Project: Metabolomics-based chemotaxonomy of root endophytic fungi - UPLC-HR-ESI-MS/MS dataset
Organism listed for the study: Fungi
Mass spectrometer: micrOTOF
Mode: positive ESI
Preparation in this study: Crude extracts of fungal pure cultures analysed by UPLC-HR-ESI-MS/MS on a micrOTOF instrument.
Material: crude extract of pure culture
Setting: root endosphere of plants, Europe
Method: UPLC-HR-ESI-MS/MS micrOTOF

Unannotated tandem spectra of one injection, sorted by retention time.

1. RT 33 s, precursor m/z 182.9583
	135.0506 [23]
	135.0432 [25]
	127.0256 [17]
	117.0512 [23]
	117.0443 [50]
	117.0374 [58]
	117.0305 [34]
	117.0237 [15]
	117.0099 [18]
	115.9749 [16]
	100.0334 [15]
	100.0270 [31]
	100.0207 [42]
	100.0143 [35]
	100.0080 [16]
	99.0449 [18]
	99.0386 [36]
	99.0323 [89]
	99.0260 [100]
	99.0197 [52]
	98.9944 [17]
	98.9881 [15]

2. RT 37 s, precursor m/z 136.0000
	109.0705 [91]
	105.0362 [100]

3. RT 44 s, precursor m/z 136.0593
	119.0661 [58]
	119.0591 [100]
	119.0522 [88]
	119.0453 [33]

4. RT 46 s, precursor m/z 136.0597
	119.0384 [69]
	119.0314 [100]
	119.0245 [69]
	109.0507 [54]
	109.0440 [80]
	109.0374 [49]

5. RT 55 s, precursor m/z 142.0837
	142.0848 [61]
	122.0435 [55]
	113.0256 [100]
	105.0622 [74]

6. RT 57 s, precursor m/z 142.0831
	96.0468 [44]
	96.0406 [100]
	96.0344 [96]
	96.0281 [40]

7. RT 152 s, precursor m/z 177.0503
	149.1037 [27]
	132.0927 [35]
	132.0854 [53]
	132.0781 [59]
	132.0708 [41]
	120.0382 [25]
	117.0649 [29]
	117.0580 [78]
	117.0512 [100]
	117.0443 [62]
	115.0603 [40]
	115.0534 [68]
	115.0466 [56]
	111.0828 [25]
	111.0761 [26]
	102.0635 [27]
	102.0571 [29]
	100.0207 [37]
	100.0143 [27]
	95.0845 [40]
	95.0783 [35]
	95.0659 [27]

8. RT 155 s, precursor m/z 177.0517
	159.0986 [47]
	157.9950 [53]
	147.0865 [66]
	136.1007 [100]
	132.0197 [60]
	131.8957 [53]
	130.0713 [47]
	123.0770 [49]
	122.0786 [72]
	120.0452 [72]
	111.0761 [51]
	107.0702 [66]
	103.0410 [83]
	97.9985 [45]
	97.9922 [51]

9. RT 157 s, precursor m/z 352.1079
	302.0787 [88]
	302.0676 [80]
	291.1197 [71]
	249.1082 [69]
	227.0462 [67]
	187.0226 [59]
	187.0139 [76]
	171.0673 [63]
	171.0590 [67]
	163.1048 [59]
	163.0967 [98]
	163.0886 [90]
	142.9795 [61]
	130.0641 [78]
	130.0569 [73]
	122.0716 [67]
	122.0646 [67]
	119.0453 [69]
	117.9323 [63]
	102.1341 [71]
	102.1276 [100]
	102.1212 [71]

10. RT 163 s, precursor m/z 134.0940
	95.0474 [70]
	95.0412 [100]
	95.0350 [65]

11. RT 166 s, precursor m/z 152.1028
	125.1074 [100]
	125.0932 [100]

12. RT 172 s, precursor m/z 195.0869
	154.0529 [65]
	151.0799 [77]
	147.0865 [46]
	135.0358 [86]
	133.1019 [49]
	129.0593 [49]
	123.0418 [55]
	121.0772 [45]
	121.0633 [45]
	118.0634 [46]
	117.0787 [68]
	115.0466 [83]
	115.0262 [45]
	107.0899 [70]
	107.0439 [100]
	103.0475 [79]
	102.0378 [44]
	97.0452 [48]
	95.0845 [52]
	95.0783 [56]
	95.0474 [42]

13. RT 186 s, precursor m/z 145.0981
	114.1017 [100]
	114.0949 [80]

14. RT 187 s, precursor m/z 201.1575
	186.0771 [26]
	185.0908 [24]
	184.0640 [24]
	161.0673 [41]
	160.0533 [100]
	153.0613 [27]
	142.0773 [44]
	141.0647 [24]
	135.0801 [24]
	130.0786 [57]
	123.0770 [39]
	117.0718 [48]
	115.0671 [27]
	115.0534 [24]
	109.0639 [59]
	105.0622 [45]
	103.0539 [39]

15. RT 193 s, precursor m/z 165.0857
	131.0437 [41]
	128.0728 [35]
	122.0716 [42]
	121.0703 [65]
	121.0423 [37]
	119.0453 [63]
	115.0603 [77]
	114.9990 [30]
	107.0636 [40]
	107.0439 [65]
	105.0362 [60]
	103.0539 [100]
	103.0217 [42]
	95.0474 [43]
	95.0412 [55]
	95.0350 [29]

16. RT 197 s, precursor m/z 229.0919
	178.0736 [34]
	175.1197 [27]
	171.0839 [47]
	167.0788 [50]
	166.0870 [34]
	164.0552 [27]
	150.0591 [39]
	148.0741 [73]
	137.0804 [100]
	124.0725 [42]
	123.0841 [32]
	117.0649 [43]
	114.0949 [32]
	109.0971 [64]
	109.0639 [74]
	107.0767 [40]
	105.0687 [65]

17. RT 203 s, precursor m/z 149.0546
	132.9993 [40]
	117.9668 [27]
	117.0099 [100]
	111.0493 [97]
	109.0772 [90]

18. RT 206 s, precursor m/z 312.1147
	209.0811 [19]
	207.0749 [28]
	194.0707 [25]
	189.0518 [100]
	177.0496 [29]
	171.0424 [32]
	146.0179 [20]
	145.0602 [23]
	145.0296 [32]
	144.0370 [38]
	137.0581 [24]
	135.0801 [25]
	121.0283 [31]
	111.0761 [46]
	107.0833 [21]
	102.1276 [28]

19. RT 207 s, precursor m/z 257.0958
	160.0855 [73]
	160.0774 [58]
	133.1019 [49]
	131.0873 [62]
	131.0801 [57]
	131.0437 [46]
	129.0665 [49]
	123.0770 [69]
	123.0700 [79]
	113.0527 [50]
	113.0459 [56]
	109.0639 [45]
	109.0573 [46]
	107.0504 [64]
	99.0386 [45]
	97.0703 [55]
	97.0640 [93]
	97.0578 [81]
	95.0969 [49]
	95.0907 [87]
	95.0845 [100]
	95.0783 [68]

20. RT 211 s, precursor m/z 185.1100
	180.0708 [69]
	180.0622 [58]
	158.1068 [81]
	158.0988 [58]
	149.0959 [61]
	149.0882 [69]
	145.0602 [64]
	132.0708 [69]
	132.0635 [78]
	131.0946 [67]
	131.0873 [83]
	127.9650 [100]
	127.9578 [89]
	122.0505 [69]
	119.0592 [78]
	119.0522 [69]
	110.0811 [67]
	110.0744 [86]
	105.0752 [97]
	105.0687 [92]
	96.0531 [67]
	95.0474 [56]

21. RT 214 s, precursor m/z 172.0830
	153.0535 [61]
	152.0416 [41]
	130.0424 [43]
	116.0502 [78]
	113.0527 [25]
	105.0622 [96]
	105.0362 [53]
	104.0556 [100]
	103.0539 [53]
	102.0571 [29]
	97.0077 [35]
	97.0015 [24]
	95.0722 [51]
	95.0660 [67]
	95.0598 [39]

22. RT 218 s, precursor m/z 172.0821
	155.9426 [25]
	147.0480 [57]
	131.0365 [43]
	130.0858 [45]
	130.0641 [46]
	129.0665 [45]
	117.0718 [100]
	115.0535 [86]

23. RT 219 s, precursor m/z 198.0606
	136.0784 [65]
	136.0710 [100]
	136.0636 [73]
	135.0432 [39]
	135.0359 [34]
	118.0703 [37]
	118.0634 [38]
	108.0846 [38]
	108.0780 [44]
	108.0714 [36]
	107.0636 [41]
	107.0570 [63]
	107.0504 [55]
	103.0539 [41]
	103.0475 [46]
	101.0523 [32]
	100.0842 [36]
	100.0779 [39]
	97.0703 [35]
	97.0640 [52]
	97.0578 [38]
	95.0660 [38]

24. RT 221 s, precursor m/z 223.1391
	167.0624 [31]
	167.0542 [42]
	167.0460 [32]
	149.1037 [65]
	149.0959 [100]
	149.0882 [92]
	149.0804 [42]
	145.0602 [32]
	123.0841 [40]
	123.0770 [44]
	122.0646 [37]
	122.0576 [45]
	122.0505 [34]
	107.0899 [32]
	107.0833 [31]
	105.0687 [54]
	105.0622 [49]
	97.0703 [32]
	97.0640 [45]
	95.0845 [51]
	95.0783 [53]
	95.0722 [33]

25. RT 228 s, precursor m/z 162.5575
	146.0716 [35]
	146.0639 [72]
	146.0563 [63]
	133.0872 [39]
	133.0799 [48]
	119.0661 [26]
	119.0592 [57]
	119.0522 [63]
	119.0453 [33]
	109.0772 [28]
	109.0706 [46]
	109.0639 [35]
	95.0536 [46]
	95.0474 [98]
	95.0412 [100]
	95.0350 [46]
	95.0102 [50]
	95.0041 [63]
	94.9979 [33]

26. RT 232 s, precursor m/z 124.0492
	117.9254 [100]

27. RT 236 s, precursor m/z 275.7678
	272.1825 [61]
	201.1591 [44]
	190.0573 [41]
	189.0518 [56]
	189.0430 [62]
	184.0813 [41]
	165.0654 [55]
	165.0573 [62]
	121.0982 [63]
	121.0912 [61]
	119.0800 [45]
	119.0730 [60]
	119.0661 [62]
	109.1037 [42]
	107.0964 [44]
	107.0899 [76]
	107.0833 [100]
	107.0767 [74]
	95.0845 [52]
	95.0783 [61]
	95.0474 [59]
	95.0412 [56]

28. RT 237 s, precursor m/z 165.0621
	155.8792 [34]
	120.0313 [100]
	115.0535 [71]
	113.0459 [83]

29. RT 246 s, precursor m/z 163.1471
	155.0557 [63]
	135.0359 [39]
	133.0067 [44]
	129.1026 [59]
	119.0661 [56]
	117.0374 [30]
	116.0570 [44]
	115.0535 [100]
	107.0767 [48]
	105.0687 [44]
	103.0475 [43]

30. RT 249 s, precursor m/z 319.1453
	225.0887 [18]
	215.0928 [31]
	189.0430 [28]
	187.0574 [22]
	185.0476 [35]
	176.0370 [43]
	175.0357 [100]
	169.0383 [20]
	157.0547 [53]
	147.0480 [28]
	137.0507 [17]
	131.0728 [25]
	123.0489 [17]
	117.0649 [22]
	107.0833 [18]
	102.1277 [49]
	95.0907 [18]
	95.0845 [31]
	95.0783 [25]

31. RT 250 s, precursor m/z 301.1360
	298.2167 [39]
	270.0075 [36]
	269.0587 [32]
	198.0546 [34]
	191.0567 [33]
	187.0747 [60]
	175.1029 [36]
	175.0693 [60]
	175.0357 [76]
	169.0548 [33]
	167.0460 [40]
	147.1097 [45]
	137.0878 [58]
	133.0946 [100]
	131.0728 [53]
	121.0982 [33]
	119.0869 [72]
	111.0694 [38]
	107.0833 [49]

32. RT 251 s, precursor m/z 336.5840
	221.0763 [28]
	203.0732 [42]
	201.0601 [29]
	189.0430 [56]
	188.0750 [54]
	187.0747 [83]
	176.0538 [34]
	175.0357 [100]
	173.0583 [60]
	169.0713 [35]
	163.0724 [44]
	157.0706 [28]
	149.0572 [34]
	145.0678 [30]
	123.0771 [41]
	123.0418 [41]
	121.0912 [28]
	99.0766 [36]
	99.0702 [28]
	95.0907 [38]
	95.0845 [56]
	95.0783 [39]

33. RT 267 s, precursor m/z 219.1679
	176.0876 [14]
	159.1066 [24]
	149.0572 [14]
	147.0634 [13]
	145.0984 [21]
	143.0783 [16]
	139.1179 [14]
	135.0728 [20]
	133.1019 [14]
	133.0506 [10]
	131.0801 [14]
	129.0665 [11]
	121.0633 [20]
	120.9934 [12]
	117.0581 [12]
	116.0570 [13]
	107.0833 [14]
	105.0687 [100]
	95.1031 [12]

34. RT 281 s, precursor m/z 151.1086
	125.1501 [100]

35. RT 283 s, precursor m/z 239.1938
	211.0786 [52]
	193.0723 [59]
	193.0634 [62]
	185.0649 [61]
	142.0773 [56]
	129.0737 [55]
	129.0665 [91]
	129.0593 [68]
	111.0427 [54]
	106.0802 [54]
	106.0736 [83]
	106.0671 [56]
	105.0752 [74]
	105.0687 [100]
	105.0622 [61]
	102.1341 [62]
	102.1277 [100]
	102.1212 [82]
	97.0202 [52]
	95.1031 [52]
	95.0845 [60]
	95.0783 [61]

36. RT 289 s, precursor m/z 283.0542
	189.0692 [49]
	189.0605 [45]
	189.0518 [73]
	189.0430 [96]
	189.0343 [69]
	178.9391 [39]
	159.1147 [42]
	157.0945 [71]
	157.0866 [100]
	157.0786 [75]
	157.0706 [39]
	150.0513 [42]
	136.9317 [44]
	133.0653 [40]
	125.0932 [40]
	117.0649 [39]
	110.1144 [39]
	109.1037 [39]
	105.0687 [44]
	102.0058 [40]
	95.0845 [51]
	95.0783 [42]

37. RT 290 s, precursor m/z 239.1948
	161.0995 [50]
	159.0426 [43]
	150.0902 [40]
	146.0947 [33]
	146.0639 [72]
	135.1171 [49]
	129.0665 [72]
	121.0982 [66]
	121.0633 [32]
	119.0869 [68]
	117.0649 [35]
	115.0535 [55]
	109.0971 [59]
	107.0833 [85]
	105.0687 [100]
	103.0539 [49]
	102.1277 [66]
	95.0783 [35]
	95.0722 [36]

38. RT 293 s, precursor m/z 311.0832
	255.1384 [30]
	217.0252 [25]
	189.0692 [37]
	189.0605 [73]
	189.0518 [100]
	189.0430 [87]
	189.0343 [45]
	172.1239 [26]
	169.0631 [26]
	163.0157 [29]
	163.0075 [29]
	135.0875 [25]
	135.0802 [24]
	121.0283 [33]
	121.0213 [31]
	119.0869 [24]
	119.0800 [24]
	107.0899 [38]
	107.0833 [41]
	105.0687 [29]
	95.0783 [25]
	95.0722 [31]

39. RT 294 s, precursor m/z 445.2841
	411.7522 [56]
	411.6749 [100]
	391.2527 [65]
	391.2402 [69]
	245.0950 [46]
	245.0850 [49]
	226.1571 [37]
	226.1476 [38]
	211.1063 [53]
	211.0971 [55]
	211.0879 [37]
	197.1083 [40]
	191.0743 [40]
	161.1318 [38]
	157.1104 [54]
	157.1025 [47]
	149.1347 [41]
	149.1270 [51]
	127.1187 [39]
	111.0828 [37]
	111.0761 [39]
	97.1016 [36]

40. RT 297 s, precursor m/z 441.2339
	439.2199 [28]
	411.7522 [100]
	411.7264 [40]
	411.6749 [73]
	287.0919 [28]
	287.0812 [28]
	241.0946 [28]
	229.0795 [29]
	209.1546 [27]
	209.1454 [38]
	157.0866 [32]
	141.0572 [33]
	141.0496 [28]
	125.0577 [29]
	119.0800 [28]
	109.0971 [32]
	109.0905 [42]
	109.0838 [30]
	107.0833 [28]
	95.0907 [41]
	95.0845 [46]
	95.0783 [28]

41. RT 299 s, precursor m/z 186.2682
	157.0786 [41]
	155.0636 [100]
	147.0712 [54]
	130.9420 [65]
	128.0584 [63]
	115.0466 [83]
	111.0427 [78]
	104.0621 [65]
	102.1277 [87]
	95.0536 [37]
	95.0474 [80]
	95.0412 [87]
	95.0350 [39]

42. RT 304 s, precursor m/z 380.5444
	360.2242 [39]
	310.1567 [61]
	231.0832 [45]
	221.1424 [41]
	185.0735 [38]
	181.1205 [35]
	170.0472 [42]
	169.0796 [41]
	165.0899 [100]
	153.0928 [35]
	133.1019 [36]
	129.0809 [43]
	127.0256 [42]
	123.0841 [55]
	121.0633 [39]
	119.0800 [73]
	111.0828 [58]
	109.0971 [78]

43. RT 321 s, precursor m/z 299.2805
	205.1510 [45]
	185.0649 [50]
	185.0563 [62]
	163.0400 [56]
	163.0319 [62]
	157.0706 [45]
	157.0627 [93]
	157.0547 [92]
	157.0468 [44]
	133.1019 [44]
	133.0946 [45]
	105.0687 [49]
	105.0622 [70]
	105.0557 [54]
	95.0845 [79]
	95.0783 [100]
	95.0722 [74]
	95.0660 [45]
	95.0598 [44]
	95.0536 [66]
	95.0474 [82]
	95.0412 [64]

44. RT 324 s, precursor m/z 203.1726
	160.1176 [28]
	159.1147 [17]
	147.1251 [23]
	135.1097 [20]
	133.0946 [30]
	132.0927 [20]
	128.0656 [17]
	121.0982 [40]
	119.0800 [49]
	117.0649 [24]
	107.0833 [39]
	106.0671 [17]
	105.0687 [100]
	103.0539 [30]
	95.0845 [18]
	95.0784 [18]
	95.0164 [19]

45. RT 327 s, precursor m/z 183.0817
	155.0794 [30]
	148.0896 [74]
	129.0665 [67]
	126.0397 [50]
	119.0869 [63]
	116.9688 [56]
	115.0466 [100]
	106.0671 [39]
	105.0687 [52]
	100.9565 [44]
	100.9502 [37]
	95.0102 [48]
	95.0041 [50]

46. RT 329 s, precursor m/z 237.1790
	217.0252 [27]
	152.0495 [32]
	139.0654 [23]
	137.0284 [44]
	135.1097 [24]
	131.0946 [24]
	129.0665 [46]
	128.0512 [37]
	119.0869 [94]
	117.0512 [34]
	113.9322 [27]
	111.0761 [23]
	109.0971 [43]
	108.0780 [45]
	107.0702 [44]
	106.0671 [26]
	105.0622 [100]
	104.9906 [23]
	104.0557 [31]
	95.0907 [24]
	95.0845 [38]
	95.0784 [35]

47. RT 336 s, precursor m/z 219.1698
	213.0300 [25]
	149.0339 [31]
	149.0262 [42]
	149.0184 [35]
	146.0947 [23]
	131.1164 [23]
	119.0869 [23]
	119.0800 [22]
	119.0730 [28]
	117.0718 [34]
	117.0649 [37]
	115.0535 [22]
	115.0466 [25]
	109.0971 [21]
	106.0736 [23]
	105.0818 [36]
	105.0752 [85]
	105.0687 [100]
	105.0622 [58]
	95.0907 [39]
	95.0845 [68]
	95.0784 [56]

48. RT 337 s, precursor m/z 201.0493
	155.0399 [32]
	154.0766 [25]
	153.0535 [30]
	144.0980 [46]
	133.1019 [48]
	131.0874 [100]
	129.0665 [25]
	128.9511 [38]
	123.1052 [41]
	121.0982 [59]
	119.0800 [49]
	109.0971 [30]
	107.0899 [29]
	106.0475 [28]
	105.0687 [90]
	97.0640 [33]
	97.0578 [30]
	95.0722 [39]
	95.0660 [35]

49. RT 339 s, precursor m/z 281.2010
	189.0780 [17]
	189.0692 [20]
	189.0605 [21]
	189.0518 [23]
	189.0430 [19]
	153.0535 [19]
	153.0457 [19]
	133.0946 [17]
	125.0719 [20]
	125.0648 [66]
	125.0577 [100]
	125.0506 [81]
	125.0435 [32]
	109.0971 [18]
	105.0752 [22]
	105.0687 [24]
	97.1078 [18]
	97.1016 [25]
	97.0953 [26]
	97.0891 [21]
	95.0845 [17]
	95.0784 [17]

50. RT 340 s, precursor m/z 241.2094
	186.1118 [29]
	166.0461 [22]
	159.1147 [21]
	149.0184 [21]
	145.0984 [21]
	137.0953 [39]
	121.0982 [22]
	121.0633 [42]
	119.0869 [69]
	111.0761 [52]
	109.0971 [44]
	107.0833 [100]
	105.0622 [74]
	102.1277 [31]
	99.0766 [23]
	97.9671 [23]
	95.1031 [24]
	95.0969 [29]
	95.0907 [46]
	95.0845 [78]
	95.0784 [75]
	95.0722 [31]

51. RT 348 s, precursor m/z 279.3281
	189.0518 [40]
	175.1366 [26]
	173.1001 [45]
	167.0952 [25]
	147.1097 [100]
	137.1250 [27]
	133.0946 [39]
	131.0728 [24]
	122.0997 [25]
	121.0982 [34]
	119.0869 [51]
	109.0971 [81]
	109.0639 [22]
	107.0767 [46]
	107.0439 [75]
	105.0687 [46]
	96.0842 [27]
	95.0907 [49]
	95.0845 [63]
	95.0784 [37]

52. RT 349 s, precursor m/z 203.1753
	147.1020 [20]
	145.1061 [18]
	144.0599 [16]
	133.1019 [66]
	123.1193 [20]
	121.0982 [18]
	120.0800 [23]
	120.0383 [14]
	119.0869 [80]
	117.0649 [40]
	109.1038 [28]
	107.0833 [77]
	105.0687 [100]

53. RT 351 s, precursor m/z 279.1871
	203.1728 [39]
	189.0518 [77]
	171.0424 [45]
	161.1237 [62]
	161.0915 [39]
	149.0494 [61]
	148.9952 [38]
	147.1174 [43]
	138.1309 [81]
	133.1019 [62]
	123.1052 [47]
	121.1122 [51]
	119.0869 [84]
	109.0971 [100]
	107.0833 [60]
	105.0687 [44]
	97.0640 [40]
	96.0842 [40]
	95.0845 [52]
	95.0784 [81]
	95.0722 [61]

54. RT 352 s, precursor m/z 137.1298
	129.6227 [100]

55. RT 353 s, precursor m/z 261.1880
	164.0390 [20]
	161.1237 [34]
	147.1097 [70]
	141.0723 [25]
	138.1309 [30]
	121.0982 [42]
	120.0870 [73]
	119.0869 [100]
	109.0772 [20]
	107.0833 [41]
	107.0636 [29]
	106.0671 [28]
	105.0687 [97]
	96.0531 [19]
	95.0969 [23]
	95.0907 [38]
	95.0845 [60]
	95.0784 [56]
	95.0722 [28]

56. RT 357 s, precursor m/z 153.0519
	121.0703 [100]

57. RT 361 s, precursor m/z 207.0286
	191.0041 [48]
	190.0135 [34]
	175.0525 [32]
	162.9670 [35]
	151.1034 [66]
	149.0960 [44]
	147.0712 [46]
	134.0561 [65]
	128.0584 [49]
	120.0243 [44]
	117.0581 [73]
	109.0639 [41]
	107.0833 [51]
	105.0883 [41]
	105.0687 [100]
	103.0668 [54]
	103.0411 [42]
	95.0598 [32]
	95.0536 [66]
	95.0474 [73]
	95.0412 [39]

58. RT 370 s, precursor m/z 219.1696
	207.0201 [25]
	178.0906 [23]
	175.0693 [19]
	160.1257 [26]
	149.1037 [37]
	145.0984 [47]
	144.0904 [30]
	142.0773 [20]
	133.0799 [22]
	131.0728 [23]
	130.0641 [28]
	121.0703 [31]
	119.0800 [76]
	117.0718 [29]
	109.0971 [42]
	107.0833 [37]
	105.0687 [100]
	97.9671 [23]

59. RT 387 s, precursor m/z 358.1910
	185.0822 [52]
	185.0736 [43]
	124.0371 [43]
	121.0982 [43]
	121.0912 [47]
	109.1038 [57]
	109.0971 [78]
	109.0905 [59]
	109.0839 [49]
	109.0772 [68]
	109.0706 [94]
	109.0640 [100]
	109.0573 [57]
	102.1341 [48]
	102.1277 [99]
	102.1212 [90]
	102.1148 [54]
	97.0828 [50]
	97.0766 [70]
	97.0703 [54]
	95.0784 [68]
	95.0722 [59]

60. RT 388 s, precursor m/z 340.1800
	279.1311 [56]
	279.1205 [67]
	215.1767 [59]
	213.1691 [64]
	213.1598 [62]
	195.1161 [67]
	189.0430 [56]
	177.0412 [59]
	177.0327 [71]
	177.0243 [55]
	175.0441 [55]
	175.0357 [76]
	162.1007 [67]
	162.0926 [61]
	159.1147 [74]
	159.1066 [86]
	131.0801 [74]
	107.0767 [55]
	105.0687 [91]
	105.0622 [100]
	97.0640 [62]
	97.0578 [55]

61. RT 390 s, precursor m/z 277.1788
	232.1754 [46]
	232.1658 [49]
	209.1271 [45]
	120.0870 [62]
	120.0800 [56]
	119.0938 [60]
	119.0869 [77]
	119.0800 [68]
	111.0828 [54]
	111.0761 [65]
	111.0694 [49]
	110.1011 [44]
	109.0971 [60]
	109.0905 [46]
	101.0970 [44]
	99.0576 [40]
	97.1016 [67]
	97.0953 [68]
	95.0907 [54]
	95.0845 [100]
	95.0784 [96]
	95.0722 [41]

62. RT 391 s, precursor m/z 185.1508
	111.0895 [26]
	111.0828 [70]
	111.0761 [100]
	111.0694 [74]
	111.0627 [30]
	107.0899 [23]
	107.0833 [30]
	107.0767 [17]
	105.0687 [17]
	105.0622 [20]
	105.0557 [17]
	102.1341 [24]
	102.1277 [34]
	102.1212 [24]
	97.0703 [20]
	97.0640 [21]
	97.0578 [18]
	97.0515 [16]
	95.0969 [15]
	95.0907 [37]
	95.0845 [42]
	95.0784 [27]

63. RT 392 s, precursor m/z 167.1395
	119.0522 [100]
	107.0570 [51]
	105.0818 [71]
	104.0168 [29]
	95.0969 [44]
	95.0907 [68]
	95.0845 [41]
